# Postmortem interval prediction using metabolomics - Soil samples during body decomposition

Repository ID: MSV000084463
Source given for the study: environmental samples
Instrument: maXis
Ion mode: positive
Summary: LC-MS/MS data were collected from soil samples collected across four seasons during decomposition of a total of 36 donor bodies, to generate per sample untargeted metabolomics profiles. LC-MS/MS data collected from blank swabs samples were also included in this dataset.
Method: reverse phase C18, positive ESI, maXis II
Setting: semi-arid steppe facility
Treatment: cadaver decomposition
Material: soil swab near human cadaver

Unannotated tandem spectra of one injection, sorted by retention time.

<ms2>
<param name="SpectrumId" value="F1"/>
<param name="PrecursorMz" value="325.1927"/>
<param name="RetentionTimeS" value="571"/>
<mz>325.194 309.206 307.156 291.161 288.870 286.046 279.896 261.894 231.133 179.930 80.040</mz>
<intensity>999 80 142 75 93 80 79 35 75 33 33</intensity>
</ms2>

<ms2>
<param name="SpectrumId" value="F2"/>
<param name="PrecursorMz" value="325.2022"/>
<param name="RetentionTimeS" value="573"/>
<mz>323.191 323.140 309.054 307.252 307.202 307.143</mz>
<intensity>540 877 621 999 324 500</intensity>
</ms2>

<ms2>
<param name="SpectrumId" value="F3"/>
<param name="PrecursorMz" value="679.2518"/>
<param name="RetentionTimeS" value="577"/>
<mz>677.618 677.585 677.531 677.494 676.584 366.138 365.136 338.110 337.103 284.267 283.260</mz>
<intensity>35 38 42 47 118 248 999 61 425 57 236</intensity>
</ms2>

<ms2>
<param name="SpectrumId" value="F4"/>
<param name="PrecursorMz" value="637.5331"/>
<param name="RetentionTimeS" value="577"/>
<mz>637.540 635.479 634.491 634.410 617.528 616.612 589.577 580.340 523.488 512.488 503.279 424.336 411.298 380.251 365.145 349.314 338.109 337.104 328.201 325.198 309.283 306.224 299.154 293.198 284.243 284.108 283.244 261.119 251.242 227.213 183.099 182.075 177.151 142.078 117.094 117.068</mz>
<intensity>999 34 22 28 20 19 34 24 26 20 34 26 19 19 30 24 19 119 18 55 66 26 24 18 34 19 25 20 29 27 25 26 32 42 19 21</intensity>
</ms2>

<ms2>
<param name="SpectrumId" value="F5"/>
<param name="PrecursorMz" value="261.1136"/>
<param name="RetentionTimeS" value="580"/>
<mz>261.111 149.139</mz>
<intensity>999 34</intensity>
</ms2>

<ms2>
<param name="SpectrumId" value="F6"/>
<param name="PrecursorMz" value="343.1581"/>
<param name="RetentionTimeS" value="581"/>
<mz>341.271 327.256 274.088 164.085 163.078 163.054 105.027</mz>
<intensity>60 75 97 83 999 117 101</intensity>
</ms2>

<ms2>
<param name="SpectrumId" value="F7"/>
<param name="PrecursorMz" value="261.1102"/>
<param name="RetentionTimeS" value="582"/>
<mz>261.113 259.082 243.758 191.026 177.118</mz>
<intensity>999 56 24 64 54</intensity>
</ms2>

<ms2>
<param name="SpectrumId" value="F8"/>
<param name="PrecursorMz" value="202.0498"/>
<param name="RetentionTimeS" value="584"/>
<mz>202.053 184.967 147.080 133.999</mz>
<intensity>999 51 135 51</intensity>
</ms2>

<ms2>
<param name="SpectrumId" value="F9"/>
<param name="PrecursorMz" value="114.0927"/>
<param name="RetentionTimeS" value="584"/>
<mz>114.090 97.073</mz>
<intensity>999 175</intensity>
</ms2>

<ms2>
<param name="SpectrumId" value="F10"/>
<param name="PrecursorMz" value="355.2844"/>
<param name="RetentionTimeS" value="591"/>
<mz>355.282 353.079 279.237 222.054 98.072</mz>
<intensity>999 113 82 111 147</intensity>
</ms2>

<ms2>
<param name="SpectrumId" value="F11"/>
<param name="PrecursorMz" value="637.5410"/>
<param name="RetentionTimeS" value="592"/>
<mz>637.532 635.522 635.461 635.357 634.524 634.371 633.558 632.695 622.476 616.475 505.339 501.408 447.267 435.360 371.197 360.237 338.109 337.972 337.104 337.041 326.221 325.203 325.180 321.143 309.288 293.180 285.207 283.274 280.193 249.173 248.915 209.146 195.097 179.148 175.109 159.135</mz>
<intensity>999 55 19 17 17 22 24 17 31 26 30 19 15 17 21 21 48 20 154 43 27 34 47 24 15 24 25 22 16 19 26 23 16 33 26 28</intensity>
</ms2>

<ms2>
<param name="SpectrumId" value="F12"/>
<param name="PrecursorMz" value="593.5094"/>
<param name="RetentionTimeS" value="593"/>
<mz>593.509 591.509 591.467 591.365 590.705 589.948 565.430 545.973 509.363 365.144 365.123 360.911 353.091 347.285 338.098 337.119 337.070 328.282 311.317 310.280 310.254 309.286 307.144 283.136 280.021 268.983 256.136 251.139 245.110 229.082 226.990 211.093 207.918 195.108 195.058 126.831</mz>
<intensity>999 63 49 20 37 15 22 18 19 18 22 17 19 27 20 19 15 31 23 26 16 12 18 15 25 16 28 21 25 32 21 31 21 46 26 27</intensity>
</ms2>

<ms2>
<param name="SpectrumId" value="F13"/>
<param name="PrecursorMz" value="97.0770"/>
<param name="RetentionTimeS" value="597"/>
<mz>97.101 97.078 97.048</mz>
<intensity>70 999 219</intensity>
</ms2>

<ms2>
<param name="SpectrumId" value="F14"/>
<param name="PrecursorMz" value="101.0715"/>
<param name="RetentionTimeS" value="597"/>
<mz>101.070 98.004</mz>
<intensity>999 218</intensity>
</ms2>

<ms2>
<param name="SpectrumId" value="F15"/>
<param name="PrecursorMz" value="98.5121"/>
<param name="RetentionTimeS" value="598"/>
<mz>97.005 96.010 88.002 87.004</mz>
<intensity>655 999 459 590</intensity>
</ms2>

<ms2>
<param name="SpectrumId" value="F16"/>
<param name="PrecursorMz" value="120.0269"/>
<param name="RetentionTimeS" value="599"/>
<mz>112.977 111.974 90.905 84.959</mz>
<intensity>897 846 999 615</intensity>
</ms2>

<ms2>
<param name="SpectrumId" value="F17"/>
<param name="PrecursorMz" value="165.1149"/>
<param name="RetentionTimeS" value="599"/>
<mz>165.112 162.009 161.980 161.950 155.003 153.951 148.091 146.968 143.997 134.986 124.086 114.960 105.036 105.021 102.965 100.991</mz>
<intensity>858 999 154 135 55 103 157 84 504 170 247 183 495 180 302 228</intensity>
</ms2>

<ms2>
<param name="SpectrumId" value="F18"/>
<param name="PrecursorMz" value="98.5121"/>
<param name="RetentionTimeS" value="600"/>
<mz>97.001 89.958 87.005 76.955</mz>
<intensity>175 259 999 239</intensity>
</ms2>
